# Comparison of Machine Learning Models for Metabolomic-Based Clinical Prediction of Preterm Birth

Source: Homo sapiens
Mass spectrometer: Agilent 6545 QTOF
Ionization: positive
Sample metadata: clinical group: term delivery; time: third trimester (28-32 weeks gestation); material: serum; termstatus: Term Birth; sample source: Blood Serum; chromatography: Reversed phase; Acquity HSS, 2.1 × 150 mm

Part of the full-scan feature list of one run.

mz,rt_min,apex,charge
160.076,3.47,9.7e2,-
142.065,3.47,7.8e2,-
289.049,3.47,6.8e2,-
115.054,3.47,6.3e2,-
270.095,3.47,6.1e2,-
431.226,3.48,1.8e3,-
142.539,3.48,5.6e2,-
91.054,3.48,5.2e2,-
596.313,3.48,4.9e2,-
301.125,3.48,2.5e3,1
321.149,3.48,6.0e2,-
515.283,3.49,1.9e3,1
373.191,3.49,9.6e2,-
256.116,3.49,6.6e2,-
161.065,3.49,1.2e3,-
624.372,3.49,4.7e2,-
464.235,3.50,1.3e3,1
283.174,3.50,6.2e2,-
200.092,3.50,5.6e2,-
297.093,3.51,4.8e2,-
289.125,3.51,1.2e3,-
299.112,3.51,6.0e2,-
367.128,3.51,4.6e2,-
269.099,3.52,9.7e2,-
259.114,3.52,5.6e2,-
185.114,3.52,2.4e3,-
172.052,3.52,7.7e2,-
258.109,3.52,6.4e2,-
153.091,3.52,4.9e2,-
262.105,3.53,1.0e3,-
279.170,3.53,9.4e2,-
255.134,3.53,5.3e2,-
142.976,3.53,5.2e2,-
166.084,3.53,3.1e3,-
193.084,3.53,3.0e3,1
233.063,3.53,1.3e3,-
217.098,3.54,1.7e3,-
102.091,3.54,7.9e2,-
602.312,3.54,4.8e2,-
241.104,3.54,3.2e3,-
237.159,3.54,3.1e3,1
167.068,3.54,1.2e3,-
199.058,3.54,1.2e3,-
397.304,3.54,9.3e2,1
189.014,3.54,5.1e2,-
388.183,3.56,6.7e2,-
271.115,3.56,2.1e3,-
410.227,3.56,1.9e3,-
337.173,3.56,1.3e3,-
320.166,3.56,6.1e2,-
224.592,3.56,5.2e2,-
238.106,3.57,9.7e2,-
138.091,3.57,7.6e2,-
197.128,3.57,6.9e2,-
187.028,3.57,6.9e2,-
96.521,3.57,6.6e2,-
404.214,3.57,3.2e3,1
153.052,3.57,3.1e3,-
327.078,3.57,2.7e3,1
113.060,3.57,2.6e3,-
150.044,3.57,1.8e3,-
693.366,3.57,8.0e2,-
575.303,3.57,7.7e2,-
215.023,3.57,6.2e2,-
291.133,3.57,5.4e2,-
261.064,3.58,2.0e3,-
131.036,3.58,2.0e3,-
582.298,3.58,1.4e3,1
226.015,3.58,1.3e3,-
299.079,3.58,9.2e2,-
193.045,3.58,9.0e2,-
126.039,3.58,7.9e2,-
379.133,3.58,6.5e2,-
240.159,3.58,5.3e2,-
198.113,3.58,4.8e2,-
591.297,3.58,4.7e2,-
261.143,3.58,2.4e3,-
106.027,3.58,6.6e2,-
165.138,3.58,6.2e2,-
187.096,3.59,1.7e3,-
185.079,3.59,5.9e2,-
195.149,3.59,4.5e2,-
103.590,3.59,1.3e3,-
148.112,3.59,7.1e2,-
56.049,3.59,7.0e2,-
418.228,3.60,3.2e3,1
126.091,3.60,3.0e3,-
245.099,3.60,2.8e3,1
184.169,3.60,2.7e3,1
543.282,3.60,1.8e3,1
617.314,3.60,1.6e3,1
168.100,3.60,1.2e3,-
200.128,3.60,6.6e2,-
128.106,3.61,8.6e2,-
154.084,3.61,3.1e3,-
132.102,3.61,2.2e3,-
225.073,3.61,1.7e3,-
243.120,3.61,1.1e3,-
106.041,3.61,8.0e2,-
216.054,3.61,6.8e2,-
211.058,3.61,4.7e2,-
252.159,3.61,4.6e2,-
158.118,3.62,1.2e3,-
275.136,3.62,1.2e3,-
180.100,3.62,8.5e2,-
263.080,3.62,4.5e2,-
219.110,3.62,2.3e3,-
259.151,3.63,1.1e3,-
515.283,3.63,8.3e2,-
197.085,3.63,6.8e2,-
393.198,3.63,4.4e2,-
374.203,3.64,7.6e2,-
316.211,3.64,6.9e2,-
194.079,3.64,5.6e2,-
97.968,3.64,4.7e2,-
556.309,3.64,6.4e2,-
189.123,3.64,5.3e2,-
437.224,3.65,1.2e3,-
215.089,3.66,2.3e3,-
161.058,3.66,5.7e2,-
190.084,3.66,4.8e2,-
171.099,3.67,1.2e3,-
413.215,3.67,2.7e3,1
185.105,3.67,1.0e3,-
97.036,3.67,9.1e2,-
441.162,3.67,7.6e2,-
357.210,3.67,6.4e2,-
249.157,3.67,6.3e2,-
227.175,3.67,5.2e2,-
198.083,3.68,2.9e3,2
234.110,3.68,1.9e3,-
117.549,3.68,8.6e2,-
295.165,3.68,4.9e2,-
70.012,3.68,2.1e3,-
198.044,3.68,6.1e2,-
172.097,3.69,8.5e2,-
268.153,3.69,6.7e2,-
207.063,3.69,5.7e2,-
90.976,3.69,5.0e2,-
162.101,3.69,4.6e2,-
272.185,3.69,1.1e3,-
531.313,3.69,7.0e2,-
303.141,3.70,1.8e3,-
344.157,3.70,1.3e3,-
158.096,3.70,8.9e2,-
184.097,3.70,8.2e2,-
265.190,3.70,4.5e2,-
161.064,3.71,6.4e2,-
195.099,3.72,3.3e3,1
238.105,3.72,8.7e2,-
283.174,3.72,8.1e2,-
136.047,3.72,1.2e3,-
245.045,3.72,8.0e2,-
112.075,3.72,7.0e2,-
122.044,3.73,3.0e3,-
110.536,3.73,1.8e3,-
130.030,3.73,1.7e3,-
90.022,3.73,1.0e3,-
142.054,3.73,9.1e2,-
127.041,3.73,6.7e2,-
160.064,3.73,5.8e2,-
99.080,3.73,5.6e2,-
81.017,3.73,5.2e2,-
242.033,3.73,4.5e2,-
225.043,3.73,3.2e3,1
163.073,3.73,3.0e3,-
180.578,3.73,1.3e3,-
335.157,3.73,8.6e2,-
131.551,3.73,7.3e2,-
206.088,3.73,6.8e2,-
114.055,3.73,5.9e2,-
272.119,3.73,4.7e2,-
203.065,3.73,4.5e2,-
521.295,3.73,4.5e2,-
464.236,3.73,4.5e2,-
102.091,3.74,2.4e3,-
394.233,3.74,1.1e3,-
297.093,3.74,5.1e2,-
156.138,3.74,4.9e2,-
169.086,3.74,1.4e3,-
187.096,3.74,1.2e3,-
151.076,3.74,1.0e3,-
102.032,3.74,7.0e2,-
273.129,3.74,5.5e2,-
192.072,3.74,4.5e2,-
249.070,3.75,1.4e3,-
243.054,3.75,7.3e2,-
142.544,3.75,6.7e2,-
291.132,3.75,5.1e2,-
333.177,3.75,4.8e2,-
653.362,3.75,2.1e3,1
284.185,3.75,5.0e2,-
252.134,3.76,1.8e3,-
352.222,3.76,8.9e2,-
365.177,3.76,6.2e2,-
159.112,3.77,1.4e3,-
245.099,3.77,2.0e3,-
319.135,3.78,2.1e3,-
330.178,3.78,2.0e3,-
213.073,3.78,1.1e3,-
239.138,3.78,8.9e2,-
185.079,3.79,2.2e3,-
617.314,3.80,1.4e3,1
133.539,3.80,9.1e2,-
205.106,3.80,7.9e2,-
446.226,3.80,7.3e2,-
408.248,3.80,4.4e2,-
293.099,3.80,1.9e3,1
388.183,3.80,1.1e3,-
168.100,3.80,1.1e3,-
804.434,3.80,8.1e2,1
193.084,3.80,7.8e2,-
520.261,3.80,5.2e2,-
171.113,3.81,2.3e3,-
144.102,3.81,1.5e3,-
556.309,3.81,1.2e3,-
501.267,3.81,9.5e2,-
283.115,3.81,7.6e2,-
448.240,3.82,1.9e3,1
205.084,3.82,1.1e3,-
432.209,3.82,1.0e3,-
410.227,3.82,5.2e2,-
589.319,3.82,3.1e3,-
221.078,3.82,2.7e3,1
484.259,3.82,1.0e3,-
125.107,3.82,9.9e2,-
344.157,3.82,8.5e2,-
156.101,3.82,5.8e2,-
102.091,3.83,2.3e3,-
295.129,3.83,1.0e3,-
174.058,3.83,9.8e2,-
123.092,3.83,6.0e2,-
142.032,3.83,5.0e2,-
315.147,3.83,4.6e2,-
197.079,3.83,2.9e3,-
229.104,3.83,2.5e3,-
158.154,3.83,1.9e3,-
506.304,3.83,6.3e2,-
243.120,3.84,2.3e3,-
182.035,3.84,9.3e2,-
169.133,3.84,8.3e2,-
272.124,3.84,5.9e2,-
269.099,3.84,5.5e2,-
294.133,3.85,9.5e2,-
160.053,3.85,7.6e2,-
291.132,3.85,7.3e2,-
177.052,3.85,4.9e2,-
361.173,3.85,7.8e2,-
575.303,3.85,6.4e2,-
544.280,3.85,5.2e2,-
505.301,3.86,2.1e3,-
529.293,3.86,1.7e3,-
490.251,3.86,1.2e3,1
293.185,3.86,5.4e2,-
215.089,3.87,1.0e3,-
243.083,3.87,5.9e2,-
295.078,3.87,4.8e2,-
524.283,3.88,1.0e3,1
193.047,3.88,1.5e3,-
168.019,3.88,4.9e2,-
299.146,3.89,1.3e3,-
195.063,3.89,8.0e2,-
171.065,3.89,6.3e2,-
123.117,3.89,5.8e2,-
281.134,3.89,5.4e2,-
285.090,3.89,5.2e2,-
90.507,3.89,1.3e3,-
122.054,3.89,8.0e2,-
242.175,3.90,3.2e3,1
253.155,3.90,1.5e3,-
224.163,3.90,1.3e3,-
138.091,3.90,1.2e3,-
191.044,3.90,4.8e2,-
250.084,3.90,9.3e2,-
82.021,3.90,4.5e2,-
233.126,3.91,1.9e3,-
330.178,3.91,1.4e3,-
90.008,3.91,9.0e2,-
196.096,3.91,5.7e2,-
240.159,3.92,6.9e2,-
199.058,3.92,4.5e2,-
144.102,3.93,2.5e3,-
208.094,3.93,2.3e3,-
179.127,3.93,7.3e2,-
252.083,3.93,4.5e2,-
125.107,3.93,1.4e3,-
88.039,3.93,8.9e2,-
360.188,3.93,5.8e2,-
258.206,3.93,5.4e2,-
125.060,3.94,2.9e3,-
214.007,3.94,2.4e3,-
478.251,3.94,1.6e3,1
147.042,3.94,1.3e3,-
338.193,3.94,1.0e3,-
280.123,3.94,6.8e2,-
289.125,3.94,3.2e3,1
245.127,3.94,1.2e3,-
521.295,3.94,1.1e3,1
445.230,3.94,1.0e3,-
437.224,3.94,5.6e2,-
191.030,3.94,5.3e2,-
352.222,3.94,4.8e2,-
122.096,3.95,2.4e3,-
194.117,3.95,1.9e3,-
256.116,3.95,1.0e3,-
398.203,3.95,5.1e2,-
122.059,3.95,3.1e3,-
239.126,3.95,1.8e3,-
178.083,3.95,1.4e3,-
409.202,3.95,5.6e2,-
146.056,3.95,5.5e2,-
327.200,3.95,5.5e2,-
471.256,3.95,4.6e2,-
125.541,3.95,4.6e2,-
413.215,3.95,4.5e2,-
344.227,3.96,1.4e3,-
255.170,3.96,1.4e3,-
176.068,3.96,1.2e3,-
124.076,3.96,5.7e2,-
303.132,3.96,5.6e2,-
247.078,3.96,5.4e2,-
323.112,3.96,5.1e2,-
488.272,3.96,5.0e2,-
203.029,3.96,4.5e2,-
192.063,3.96,2.7e3,-
345.177,3.96,1.6e3,1
182.115,3.96,8.1e2,-
207.073,3.96,5.7e2,-
202.048,3.97,1.5e3,-
263.073,3.97,9.9e2,-
170.081,3.97,7.2e2,-
183.100,3.98,1.1e3,-
654.346,3.98,1.6e3,1
128.951,3.98,9.8e2,-
548.292,3.98,5.4e2,-
269.185,3.98,5.1e2,-
499.251,3.99,1.4e3,1
590.322,3.99,9.3e2,-
214.180,3.99,5.7e2,-
559.308,3.99,2.1e3,1
144.081,3.99,1.7e3,-
686.371,3.99,6.1e2,-
183.063,4.00,8.6e2,-
151.073,4.00,1.9e3,-
427.230,4.00,5.0e2,-
631.330,4.00,4.7e2,-
386.204,4.01,1.8e3,-
764.430,4.01,1.2e3,-
199.058,4.01,5.8e2,-
603.333,4.01,5.0e2,-
179.068,4.02,1.5e3,-
305.148,4.02,8.9e2,-
113.096,4.02,8.4e2,-
169.084,4.02,7.1e2,-
557.293,4.02,7.1e2,-
915.501,4.02,4.6e2,-
728.382,4.03,1.2e3,1
101.949,4.03,6.1e2,-
97.065,4.03,6.0e2,-
95.086,4.03,4.9e2,-
204.099,4.03,4.6e2,-
390.248,4.03,1.7e3,-
363.161,4.03,1.5e3,-
192.101,4.03,5.9e2,-
307.162,4.03,5.0e2,-
657.364,4.04,2.0e3,-
287.146,4.04,8.8e2,-
301.151,4.04,5.8e2,-
701.390,4.04,9.4e2,-
387.207,4.04,5.1e2,-
504.266,4.04,5.1e2,-
196.058,4.05,1.4e3,-
286.200,4.05,4.9e2,-
270.190,4.05,4.6e2,-
253.164,4.05,4.5e2,-
167.067,4.05,1.3e3,-
667.377,4.05,9.1e2,-
190.084,4.05,6.9e2,-
317.155,4.05,4.7e2,-
180.100,4.06,1.9e3,-
255.120,4.06,9.6e2,-
196.097,4.06,6.5e2,-
68.993,4.06,1.7e3,-
213.073,4.06,9.6e2,-
207.064,4.06,4.7e2,-
543.306,4.07,5.3e2,-
463.290,4.07,9.5e2,-
284.185,4.07,8.3e2,-
294.167,4.07,5.8e2,-
260.185,4.08,6.7e2,-
100.076,4.09,2.1e3,-
524.283,4.09,1.9e3,1
315.167,4.09,6.8e2,-
184.169,4.09,6.3e2,-
224.164,4.09,4.6e2,-
336.667,4.09,4.4e2,-
616.368,4.09,1.3e3,1
115.040,4.09,8.5e2,-
197.114,4.09,5.5e2,-
225.074,4.10,1.2e3,-
